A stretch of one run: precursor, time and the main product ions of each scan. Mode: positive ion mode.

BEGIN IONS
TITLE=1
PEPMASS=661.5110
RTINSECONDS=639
607.3906 100
551.3297 66
608.3966 37
END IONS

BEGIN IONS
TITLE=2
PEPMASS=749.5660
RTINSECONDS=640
749.5384 100
749.6166 2
748.5312 1
748.5845 1
749.4111 1
END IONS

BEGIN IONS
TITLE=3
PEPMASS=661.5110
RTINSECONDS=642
607.3925 100
551.3295 67
608.3928 42
552.3304 14
495.2670 14
END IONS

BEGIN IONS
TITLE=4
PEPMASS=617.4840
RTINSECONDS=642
617.4608 100
617.5325 3
616.4563 1
END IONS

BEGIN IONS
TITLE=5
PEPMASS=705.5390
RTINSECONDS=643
663.4540 100
607.3908 90
551.3309 67
664.4584 53
608.3903 45
END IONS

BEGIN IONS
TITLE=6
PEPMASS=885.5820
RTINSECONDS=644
607.2560 100
608.2591 38
547.2342 27
609.2635 13
857.5580 9
548.2380 9
606.2468 6
858.5624 5
591.2574 4
579.2598 3
END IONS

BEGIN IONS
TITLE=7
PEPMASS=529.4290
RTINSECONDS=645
487.2282 100
488.2313 57
END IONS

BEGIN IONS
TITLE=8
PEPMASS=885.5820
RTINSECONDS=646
607.2549 100
608.2577 40
547.2326 23
609.2633 11
548.2383 10
857.5544 10
606.2468 6
858.5580 5
549.2379 2
END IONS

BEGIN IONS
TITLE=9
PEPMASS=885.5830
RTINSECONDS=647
607.2556 100
608.2589 38
547.2342 28
548.2373 11
609.2629 11
857.5545 9
858.5593 6
606.2469 5
591.2619 3
579.2620 2
END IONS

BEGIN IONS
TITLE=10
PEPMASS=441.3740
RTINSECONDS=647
341.0177 100
156.1392 83
399.2113 46
400.2084 32
358.1485 31
401.2059 26
359.1462 25
357.1443 24
429.0923 21
399.1800 21
END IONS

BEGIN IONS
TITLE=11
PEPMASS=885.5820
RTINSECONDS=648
607.2552 100
608.2579 42
547.2344 30
609.2623 11
548.2381 10
857.5577 9
606.2479 6
858.5600 6
591.2587 3
579.2693 3
END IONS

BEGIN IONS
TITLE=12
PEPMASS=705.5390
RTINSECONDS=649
607.3914 100
663.4524 98
551.3306 55
608.3963 51
664.4503 47
552.3302 34
579.3591 24
283.2641 17
END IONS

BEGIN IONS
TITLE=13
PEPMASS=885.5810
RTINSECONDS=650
607.2543 100
608.2585 42
547.2332 31
609.2634 12
548.2357 10
857.5539 9
606.2474 7
858.5568 6
591.2597 4
549.2385 3
END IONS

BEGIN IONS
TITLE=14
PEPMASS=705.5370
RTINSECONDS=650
663.4518 100
607.3942 78
664.4576 43
551.3308 39
608.3957 39
552.3275 30
579.3563 22
496.2679 11
END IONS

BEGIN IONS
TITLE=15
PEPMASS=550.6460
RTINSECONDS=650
89.0605 100
133.0866 81
313.1813 77
385.1805 62
177.1117 28
495.2679 22
511.3933 21
511.4940 18
327.2029 17
509.3813 17
END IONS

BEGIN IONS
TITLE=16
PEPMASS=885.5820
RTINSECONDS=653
607.2550 100
608.2584 41
547.2343 28
609.2631 13
548.2361 12
857.5557 10
606.2469 7
858.5602 6
591.2567 4
173.1543 3
END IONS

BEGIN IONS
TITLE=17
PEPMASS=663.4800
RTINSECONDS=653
607.3914 100
551.3294 65
608.3937 45
552.3309 24
495.2656 16
609.3981 9
496.2716 6
553.3314 4
311.2939 3
END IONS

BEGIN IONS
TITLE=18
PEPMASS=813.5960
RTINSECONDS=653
535.2696 100
536.2756 34
355.0706 33
534.2591 19
281.0509 13
591.4949 11
177.1124 11
133.0862 10
537.2713 10
311.2935 8
END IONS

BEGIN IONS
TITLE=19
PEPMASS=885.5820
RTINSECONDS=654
607.2546 100
608.2582 42
547.2330 29
548.2367 13
609.2650 12
857.5527 9
606.2458 7
858.5692 5
591.2590 5
173.1533 3
END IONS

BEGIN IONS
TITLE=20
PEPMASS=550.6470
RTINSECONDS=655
313.1823 100
89.0603 82
385.1770 68
133.0854 55
511.4932 39
177.1117 28
495.2640 27
509.2758 25
312.2922 25
85.1029 25
END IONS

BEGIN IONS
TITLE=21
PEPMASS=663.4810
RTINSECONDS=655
607.3914 100
551.3288 64
608.3953 44
495.2650 22
552.3282 21
609.3989 10
496.2658 8
553.3305 5
311.2933 3
610.3960 3
END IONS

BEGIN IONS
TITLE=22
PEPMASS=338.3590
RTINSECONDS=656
256.2639 100
257.2671 17
298.3115 2
END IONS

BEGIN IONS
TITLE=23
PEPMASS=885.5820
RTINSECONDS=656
607.2560 100
608.2581 37
547.2346 26
609.2613 11
548.2386 11
857.5556 7
858.5596 5
606.2488 5
591.2610 4
869.5598 3
END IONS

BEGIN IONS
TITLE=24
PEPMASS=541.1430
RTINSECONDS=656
371.1625 100
503.4606 100
END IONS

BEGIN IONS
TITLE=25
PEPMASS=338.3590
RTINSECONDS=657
256.2636 100
257.2664 20
298.3115 3
END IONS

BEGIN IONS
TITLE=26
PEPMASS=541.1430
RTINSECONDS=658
541.1213 100
541.1884 2
541.3695 2
540.5262 1
541.4153 1
END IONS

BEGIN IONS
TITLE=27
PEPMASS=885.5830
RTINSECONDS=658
607.2548 100
608.2576 41
547.2321 29
609.2647 12
548.2391 12
857.5574 11
591.2591 7
858.5562 6
606.2454 6
610.2644 3
END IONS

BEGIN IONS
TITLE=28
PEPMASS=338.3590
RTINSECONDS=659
256.2638 100
257.2671 18
298.3096 4
83.0852 2
END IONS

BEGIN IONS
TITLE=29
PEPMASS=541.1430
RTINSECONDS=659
541.1208 100
541.1887 3
541.3715 1
541.4407 1
540.5228 1
541.5279 1
END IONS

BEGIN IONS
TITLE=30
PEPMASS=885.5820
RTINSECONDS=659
607.2546 100
608.2581 40
547.2328 28
609.2637 16
548.2382 11
857.5541 9
591.2595 8
858.5589 7
606.2490 5
610.2646 3
END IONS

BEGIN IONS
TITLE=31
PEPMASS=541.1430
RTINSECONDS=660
541.1217 100
541.1906 3
540.5266 1
541.3632 1
END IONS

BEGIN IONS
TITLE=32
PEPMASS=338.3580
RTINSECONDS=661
256.2638 100
257.2660 23
298.3104 7
321.3145 3
97.1005 3
281.0511 3
303.3056 3
END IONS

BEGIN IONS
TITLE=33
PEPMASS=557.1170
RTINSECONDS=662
519.4362 100
517.4835 71
281.0521 52
283.2617 46
415.0364 46
147.0700 31
519.4634 29
233.1703 27
517.4414 23
326.9725 21
END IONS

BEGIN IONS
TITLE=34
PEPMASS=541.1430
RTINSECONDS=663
541.1213 100
541.1907 3
540.5270 1
END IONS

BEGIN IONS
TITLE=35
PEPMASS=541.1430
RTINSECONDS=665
541.1214 100
541.1908 3
541.4334 1
END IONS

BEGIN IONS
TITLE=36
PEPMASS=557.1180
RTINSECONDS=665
519.4401 100
517.4373 49
517.4846 47
117.0921 45
281.0537 45
59.0482 32
283.2631 27
147.0654 25
END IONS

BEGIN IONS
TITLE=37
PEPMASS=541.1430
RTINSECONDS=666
541.1214 100
541.1923 3
541.0528 1
END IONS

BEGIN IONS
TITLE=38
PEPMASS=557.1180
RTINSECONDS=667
519.4357 100
283.2656 61
517.4748 53
117.0908 37
END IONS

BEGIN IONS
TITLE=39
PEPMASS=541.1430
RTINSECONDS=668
541.1210 100
541.1920 3
END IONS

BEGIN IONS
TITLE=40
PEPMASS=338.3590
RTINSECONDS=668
321.3156 100
303.3044 82
97.1016 47
83.0860 37
111.1176 32
95.0860 29
135.1176 29
322.3181 28
149.1329 28
114.0923 25
END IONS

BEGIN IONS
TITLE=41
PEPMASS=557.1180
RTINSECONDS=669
517.4756 100
519.4388 78
283.2623 36
117.0897 34
END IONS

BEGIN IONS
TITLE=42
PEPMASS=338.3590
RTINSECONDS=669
321.3157 100
303.3047 84
97.1023 45
83.0860 41
135.1174 33
111.1174 33
95.0861 28
149.1333 27
109.1018 26
114.0919 26
END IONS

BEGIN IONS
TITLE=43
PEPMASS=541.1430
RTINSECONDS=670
541.1215 100
541.1930 3
541.4374 1
END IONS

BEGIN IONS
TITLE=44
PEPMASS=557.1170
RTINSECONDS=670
519.4401 100
517.4818 89
283.2650 64
END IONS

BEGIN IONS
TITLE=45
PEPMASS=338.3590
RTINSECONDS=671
321.3158 100
303.3052 77
97.1017 48
83.0861 39
111.1177 33
135.1176 29
95.0861 29
322.3194 26
109.1018 25
149.1332 25
END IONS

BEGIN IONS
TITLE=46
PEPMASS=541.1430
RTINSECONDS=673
541.1213 100
541.1932 3
541.4379 1
541.3195 1
END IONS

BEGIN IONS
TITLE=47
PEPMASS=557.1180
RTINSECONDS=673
519.4377 100
517.4838 69
283.2640 54
END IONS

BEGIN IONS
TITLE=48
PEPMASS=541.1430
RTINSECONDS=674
541.1216 100
541.1937 3
541.4382 1
541.3199 1
END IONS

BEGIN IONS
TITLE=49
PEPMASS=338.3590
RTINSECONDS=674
321.3151 100
303.3048 90
97.1015 48
83.0859 44
256.2652 43
111.1175 38
135.1174 38
95.0862 31
322.3200 29
149.1332 29
END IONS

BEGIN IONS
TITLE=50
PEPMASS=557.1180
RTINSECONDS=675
519.4396 100
283.2660 56
517.4370 35
517.4929 35
END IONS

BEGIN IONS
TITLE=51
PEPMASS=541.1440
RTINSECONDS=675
541.1219 100
541.1943 2
541.4381 1
541.3202 1
END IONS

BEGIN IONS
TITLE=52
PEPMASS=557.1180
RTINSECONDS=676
519.4380 100
517.4755 60
END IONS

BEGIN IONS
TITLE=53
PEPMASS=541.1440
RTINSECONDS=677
541.1221 100
541.1942 2
541.4383 1
541.3204 1
END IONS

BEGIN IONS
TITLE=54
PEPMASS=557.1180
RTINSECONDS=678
519.4413 100
283.2645 53
517.4785 34
END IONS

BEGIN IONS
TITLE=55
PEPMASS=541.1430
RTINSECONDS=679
541.1218 100
541.1941 2
541.4382 1
541.3206 1
END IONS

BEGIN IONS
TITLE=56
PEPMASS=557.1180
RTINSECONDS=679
519.4418 100
517.4857 35
283.2656 34
517.4576 29
END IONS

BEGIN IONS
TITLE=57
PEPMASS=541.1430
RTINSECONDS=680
541.1212 100
541.1927 3
541.4382 1
END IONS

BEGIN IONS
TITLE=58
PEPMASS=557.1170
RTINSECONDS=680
519.4399 100
517.4773 69
283.2617 50
517.4297 38
END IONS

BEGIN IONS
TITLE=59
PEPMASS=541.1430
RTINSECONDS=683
541.1215 100
541.1925 3
541.4443 1
540.5229 1
541.0475 1
END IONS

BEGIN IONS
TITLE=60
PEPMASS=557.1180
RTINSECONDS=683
519.4407 100
517.4745 42
517.4205 33
283.2628 32
540.5104 29
439.2846 20
END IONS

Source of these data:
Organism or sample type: Camellia sinensis
Study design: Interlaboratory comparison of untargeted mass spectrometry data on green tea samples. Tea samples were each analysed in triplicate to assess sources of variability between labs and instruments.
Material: green tea
Title: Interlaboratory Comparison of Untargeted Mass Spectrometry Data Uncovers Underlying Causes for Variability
